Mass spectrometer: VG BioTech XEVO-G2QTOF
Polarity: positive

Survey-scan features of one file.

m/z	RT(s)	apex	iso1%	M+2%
97.971	28	9.4e1	-	-
110.006	44	1.8e2	-	-
82.014	44	3.4e1	-	-
68.982	45	8.9e1	-	-
381.079	58	1.1e3	-	-
383.077	58	1.9e2	-	-
383.083	60	1.4e2	-	-
142.122	68	2.8e2	-	-
111.081	70	5.3e1	-	-
142.127	71	1.5e2	-	-
142.120	71	2.2e2	-	-
93.074	75	2.9e1	-	-
142.120	75	1.8e2	-	-
128.107	78	2.5e2	-	-
70.065	78	4.7e2	-	-
111.081	84	9.0e1	-	-
143.121	86	5.3e1	-	-
143.129	89	4.1e1	-	-
143.123	91	5.5e1	-	-
93.068	94	6.8e1	-	-
111.083	95	1.0e2	-	-
111.083	100	1.1e2	-	-
93.069	100	1.0e2	-	-
111.079	101	2.3e2	-	-
93.072	101	8.1e1	-	-
143.130	101	7.1e1	-	-
111.077	103	2.3e2	-	-
91.056	103	4.6e1	-	-
124.109	103	3.9e1	-	-
93.066	103	8.5e1	-	-
142.122	105	2.9e3	8	-
111.080	106	4.2e2	-	-
103.054	108	1.0e3	-	-
77.038	108	5.0e2	-	-
121.064	109	6.3e3	9	-
93.069	109	1.2e3	-	-
119.049	122	7.6e2	11	-
91.054	122	6.8e2	-	-
151.074	123	2.3e3	-	-
95.046	123	1.0e2	-	-
119.046	126	1.2e2	-	-
117.033	130	2.8e1	-	-
135.044	137	1.3e2	-	-
103.055	137	8.1e1	-	-
120.079	137	8.3e2	-	-
165.055	141	6.1e2	-	-
109.065	141	1.9e2	-	-
91.054	141	1.3e2	-	-
79.055	141	6.1e1	-	-
137.058	141	6.1e2	-	-
660.171	148	5.8e2	-	-
145.060	148	4.5e2	-	-
661.189	149	1.1e2	-	-
264.033	149	7.8e1	-	-
211.066	149	4.2e1	-	-
264.025	149	7.9e1	-	-
188.033	152	4.1e2	-	-
206.044	152	6.4e2	11	-
160.039	153	1.1e3	17	-
132.043	153	1.2e2	-	-
117.033	161	7.2e2	-	-
107.048	161	1.3e2	-	-
136.049	161	6.4e1	-	-
163.039	162	2.1e3	-	-
89.038	162	3.8e2	-	-
145.028	162	9.5e2	-	-
135.043	162	5.6e2	-	-
188.069	168	6.0e2	-	-
146.060	168	4.2e2	-	-
118.064	168	3.3e2	-	-
105.069	170	4.8e2	-	-
629.165	175	7.6e1	-	-
467.114	175	1.7e2	-	-
129.055	175	1.1e2	-	-
305.051	175	6.0e1	-	-
85.028	175	7.5e1	-	-
773.214	176	2.6e3	29	6
627.150	176	8.1e2	23	-
303.050	176	3.3e3	18	-
465.102	176	2.9e3	26	-
775.232	176	1.5e2	-	-
627.159	177	6.9e2	-	-
611.160	177	3.0e2	52	-
775.253	177	1.0e2	-	-
127.037	177	2.0e1	-	-
287.054	182	5.1e3	-	-
449.107	182	4.3e3	-	-
757.220	182	2.9e3	38	-
595.170	182	4.0e2	-	-
611.164	183	1.0e3	-	-
287.055	189	5.6e3	-	-
449.107	189	5.6e3	-	-
757.220	189	4.2e3	41	-
611.162	189	1.7e3	-	-
595.165	190	3.9e2	-	-
85.028	190	1.1e2	-	-
759.216	190	2.0e2	-	-
760.237	190	5.2e1	-	-
596.181	191	9.0e1	-	-
89.038	193	2.4e2	-	-
145.028	193	1.5e3	-	-
149.060	193	1.4e2	-	-
177.054	193	1.3e3	14	-
117.033	193	5.3e2	-	-
189.127	207	2.7e2	-	-
149.097	208	3.0e2	-	-
123.080	208	2.7e2	-	-
119.085	208	1.2e2	-	-
105.069	208	8.5e1	-	-
121.100	208	1.0e2	-	-
107.085	208	8.6e1	-	-
85.067	208	5.6e1	-	-
95.085	209	4.6e2	-	-
165.127	209	8.1e1	-	-
207.135	209	4.3e2	-	-
161.129	209	1.2e2	-	-
608.278	214	1.9e2	-	-
173.096	214	3.7e1	-	-
86.096	216	9.2e2	-	-
235.180	216	1.6e3	15	-
433.142	229	6.4e2	-	-
303.050	234	1.4e4	17	3
465.102	234	1.8e3	30	-
129.054	234	3.9e2	-	-
147.065	234	2.8e2	-	-
85.027	234	2.0e2	-	-
71.048	234	1.7e2	-	-
611.164	236	2.0e3	38	-
611.156	239	2.3e2	-	-
129.052	240	5.7e1	-	-
303.046	241	5.3e2	-	-
287.054	246	3.1e3	-	-
129.052	251	2.2e2	-	-
71.046	251	1.1e2	-	-
287.054	251	1.1e4	18	2
595.166	251	1.8e3	29	-
449.108	251	1.7e3	-	-
85.028	251	3.0e2	-	-
147.065	251	1.8e2	-	-
147.070	251	7.2e1	-	-
145.042	252	4.9e1	-	-
129.056	253	2.4e2	-	-
597.159	253	1.0e2	-	-
177.053	263	5.8e2	-	-
287.054	267	1.7e2	-	-
606.274	275	9.9e3	42	-
170.085	275	2.5e2	-	-
125.061	276	1.8e2	-	-
125.096	277	5.1e2	-	-
123.077	277	3.6e2	-	-
253.165	277	1.5e2	-	-
181.105	277	2.8e1	-	-
590.279	277	1.1e4	35	-
608.290	277	1.0e4	29	-
404.188	277	2.4e3	-	-
169.086	277	2.3e3	-	-
265.158	277	2.3e3	-	-
572.269	277	2.2e3	-	-
422.200	277	2.1e3	-	-
171.080	277	1.9e3	-	-
173.096	277	8.9e2	-	-
123.081	277	6.4e2	-	-
554.252	277	2.6e2	-	-
122.027	277	2.5e2	-	-
199.113	277	2.3e2	-	-
159.078	277	1.3e2	-	-
121.065	277	1.2e2	-	-
262.135	277	1.0e2	-	-
155.089	277	5.1e1	-	-
283.170	278	2.7e3	-	-
261.129	278	2.5e2	-	-
147.081	278	1.7e2	-	-
183.080	278	9.5e1	-	-
153.090	278	7.8e1	-	-
457.206	284	2.0e2	-	-
107.085	284	1.1e2	-	-
191.143	285	1.3e3	-	-
133.101	285	1.2e3	-	-
209.155	285	4.3e2	-	-
137.096	285	4.1e2	-	-
421.185	285	1.9e2	-	-
173.132	285	5.9e1	-	-
109.102	286	5.9e1	-	-
175.148	292	9.9e2	-	-
211.169	293	3.4e3	14	-
135.116	293	1.1e3	-	-
459.223	293	1.1e3	36	4
109.100	293	5.5e2	-	-
119.084	293	4.9e2	-	-
133.100	293	2.4e2	-	-
109.066	293	8.3e1	-	-
85.029	293	7.1e1	-	-
105.068	293	3.0e1	-	-
151.149	294	1.2e2	-	-
95.086	294	9.9e1	-	-
123.117	294	4.5e1	-	-
121.100	294	8.4e1	-	-
157.098	298	5.2e1	-	-
438.195	300	3.0e3	-	-
624.283	300	3.0e3	48	19
606.274	300	2.1e3	40	-
169.086	300	1.3e3	-	-
420.182	300	1.3e3	-	-
122.026	300	9.4e2	-	-
300.169	300	1.2e2	-	-
627.280	300	8.8e1	-	-
123.080	301	1.1e2	-	-
265.156	305	7.4e1	-	-
590.285	308	1.6e2	-	-
122.026	315	1.2e3	-	-
422.201	315	2.1e3	-	-
284.172	315	1.3e2	-	-
433.236	315	4.4e1	-	-
123.080	321	1.7e2	-	-
125.097	321	2.0e2	-	-
431.214	321	1.2e2	-	-
431.226	322	1.5e2	-	-
1201.453	323	2.7e3	64	41
169.085	323	2.1e3	10	-
583.221	323	1.3e3	28	8
485.251	323	9.4e2	-	-
504.265	323	7.3e2	-	-
299.167	323	1.8e2	-	-
1183.459	323	8.8e1	-	-
1184.426	323	5.3e1	-	-
317.175	324	3.0e2	-	-
1104.469	324	1.6e2	-	-
1204.492	324	1.3e2	-	-
468.259	324	9.8e1	-	-
1087.494	324	7.6e1	-	-
567.210	324	6.8e1	-	-
487.262	324	5.1e1	-	-
1087.454	324	3.7e1	-	-
1121.502	325	8.5e2	47	-
449.235	325	3.6e2	-	-
1123.526	325	8.4e1	-	-
395.103	325	2.4e1	-	-
449.226	328	2.4e2	-	-
584.250	328	5.6e1	-	-
123.078	331	3.4e2	-	-
125.096	333	2.2e2	-	-
159.116	344	2.1e2	-	-
151.072	345	1.2e2	-	-
145.099	346	7.8e1	-	-
549.217	351	1.2e2	-	-
125.061	351	8.4e1	-	-
169.086	351	1.9e3	16	-
567.228	351	1.6e3	26	10
123.079	351	2.5e2	-	-
381.138	351	2.2e2	-	-
531.204	352	2.3e2	-	-
153.089	353	1.5e2	-	-
265.156	353	1.2e2	-	-
125.100	354	1.2e2	-	-
433.238	354	7.8e1	-	-
569.226	354	9.7e1	-	-
123.078	362	1.3e2	-	-
169.083	363	2.9e2	-	-
452.251	385	1.4e2	-	-
439.284	389	3.1e2	-	-
423.292	403	1.6e2	-	-
405.269	404	3.7e1	-	-
125.093	405	3.9e1	-	-
171.074	406	5.9e1	-	-
449.233	407	5.3e2	31	-
211.109	407	8.4e1	-	-
431.207	407	5.5e1	-	-
450.245	408	2.2e2	36	-
197.094	412	4.0e1	-	-
123.081	413	2.3e2	-	-
415.242	413	8.2e1	-	-
416.234	413	5.9e1	-	-
169.085	414	1.4e3	-	-
433.237	414	1.3e3	-	-
397.214	414	1.4e2	-	-
973.530	415	3.9e3	70	-
469.258	415	2.9e3	29	-
283.168	415	1.9e3	-	-
451.248	415	8.4e2	26	-
415.223	415	4.4e2	-	-
171.079	415	1.0e2	-	-
155.085	428	2.4e2	-	-
285.185	428	1.6e2	-	-
123.081	428	7.8e1	-	-
157.101	429	1.4e2	-	-
433.235	434	2.9e2	-	-
434.238	435	1.2e2	-	-
436.252	444	1.2e2	-	-
265.160	444	4.5e1	-	-
435.248	444	2.3e2	-	-
452.256	467	9.9e1	-	-
449.221	487	8.8e1	-	-
449.239	488	2.0e2	47	-
450.235	490	8.7e1	-	-
520.343	549	2.4e2	-	-
520.321	549	7.6e1	-	-
579.248	647	8.1e1	-	-
473.202	647	3.8e1	-	-
548.235	648	1.6e2	36	-
606.256	648	3.5e2	-	-
519.247	648	3.3e2	38	-
609.276	648	2.2e2	-	-
607.257	648	3.6e3	39	-
519.223	648	1.3e2	-	-
547.233	649	3.9e2	-	-
579.258	649	1.3e2	-	-
474.214	649	1.0e2	-	-
606.242	650	4.0e2	-	-
609.257	651	3.1e2	-	-
519.235	651	1.7e2	-	-
520.253	652	3.5e1	-	-
549.238	652	5.5e1	-	-
548.225	653	6.8e1	-	-
636.258	660	3.0e2	-	-
559.230	660	5.8e2	55	-
638.258	661	3.1e2	-	-
531.250	663	3.3e2	-	-
477.226	664	5.3e1	-	-
475.219	666	3.0e2	-	-
487.224	666	1.1e2	-	-
476.217	667	1.2e2	-	-
501.237	669	2.3e1	-	-
459.230	670	2.3e2	-	-
593.276	671	4.0e4	40	8
533.255	671	4.7e3	49	9
461.230	671	1.1e3	-	-
505.223	671	6.3e2	-	-
447.213	671	3.1e2	-	-
448.226	671	1.1e2	-	-
491.240	671	1.1e2	-	-
592.268	671	1.2e3	-	-
462.242	671	1.1e2	-	-
565.243	671	7.6e1	-	-
463.213	674	5.0e1	-	-
595.272	675	3.9e2	-	-
533.242	675	3.7e2	-	-
534.275	675	2.3e2	-	-
534.216	675	4.3e1	-	-
460.228	683	6.8e2	-	-
519.238	683	3.2e2	-	-
506.277	683	9.4e1	-	-
607.293	684	4.1e4	43	11
547.272	684	6.4e3	41	9
461.233	684	1.2e3	32	-
519.271	684	2.0e2	-	-
575.265	684	1.8e2	-	-
487.246	684	1.4e2	-	-
606.287	685	8.4e2	-	-
433.236	685	3.6e2	-	-
447.213	685	2.1e2	-	-
575.284	685	8.2e1	-	-
124.110	706	1.3e2	-	-
338.346	713	2.6e2	-	-
124.113	725	7.9e1	-	-
224.163	727	1.9e2	-	-
224.168	739	1.8e2	-	-
124.111	750	1.3e2	-	-
124.109	755	7.0e1	-	-
226.178	758	5.0e1	-	-
142.122	765	1.4e2	-	-
97.967	791	6.8e1	-	-
97.971	807	4.2e1	-	-
97.968	823	6.5e1	-	-
141.957	831	2.9e1	-	-
97.967	848	5.1e1	-	-
97.967	858	3.7e1	-	-
97.967	884	3.2e1	-	-
